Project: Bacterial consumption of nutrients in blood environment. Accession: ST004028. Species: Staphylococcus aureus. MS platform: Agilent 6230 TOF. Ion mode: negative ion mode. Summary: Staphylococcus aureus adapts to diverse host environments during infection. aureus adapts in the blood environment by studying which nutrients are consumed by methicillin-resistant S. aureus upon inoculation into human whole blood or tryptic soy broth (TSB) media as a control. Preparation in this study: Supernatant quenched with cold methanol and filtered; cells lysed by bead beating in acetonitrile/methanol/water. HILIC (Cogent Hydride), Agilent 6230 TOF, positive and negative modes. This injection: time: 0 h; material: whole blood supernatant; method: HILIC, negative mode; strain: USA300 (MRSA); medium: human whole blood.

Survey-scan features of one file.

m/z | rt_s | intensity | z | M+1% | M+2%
136.938 | 65 | 4.2e4 | - | - | -
273.987 | 65 | 2.8e4 | - | - | -
217.102 | 65 | 2.4e4 | - | - | -
264.740 | 65 | 2.0e4 | - | - | -
236.094 | 66 | 3.9e4 | - | - | -
176.040 | 66 | 2.0e4 | - | - | -
456.175 | 66 | 1.7e4 | - | - | -
201.801 | 67 | 3.9e4 | - | - | -
383.218 | 67 | 3.3e4 | - | - | -
182.810 | 67 | 1.4e4 | - | - | -
240.072 | 68 | 3.0e4 | - | - | -
133.950 | 68 | 2.6e4 | - | - | -
98.965 | 68 | 1.7e4 | - | - | -
260.106 | 68 | 1.2e4 | - | - | -
418.145 | 68 | 1.1e4 | - | - | -
286.960 | 69 | 3.1e4 | - | - | -
284.964 | 69 | 3.0e4 | - | - | -
194.053 | 69 | 2.7e4 | - | - | -
485.277 | 69 | 2.5e4 | - | - | -
319.062 | 69 | 2.5e4 | - | - | -
84.004 | 69 | 1.5e4 | - | - | -
145.922 | 69 | 1.4e4 | - | - | -
484.281 | 70 | 3.6e4 | - | - | -
347.024 | 70 | 2.8e4 | - | - | -
313.165 | 70 | 2.5e4 | - | - | -
433.232 | 70 | 2.4e4 | - | - | -
432.984 | 70 | 1.5e4 | - | - | -
345.968 | 70 | 1.4e4 | - | - | -
529.130 | 70 | 1.2e4 | - | - | -
341.196 | 70 | 9.0e3 | - | - | -
152.992 | 71 | 3.8e4 | - | - | -
221.023 | 71 | 3.6e4 | - | - | -
73.028 | 71 | 3.1e4 | - | - | -
498.291 | 71 | 2.9e4 | - | - | -
298.153 | 71 | 2.7e4 | - | - | -
71.013 | 71 | 2.7e4 | - | - | -
138.970 | 71 | 2.6e4 | - | - | -
457.230 | 71 | 2.5e4 | - | - | -
144.025 | 71 | 1.7e4 | - | - | -
142.045 | 71 | 1.6e4 | - | - | -
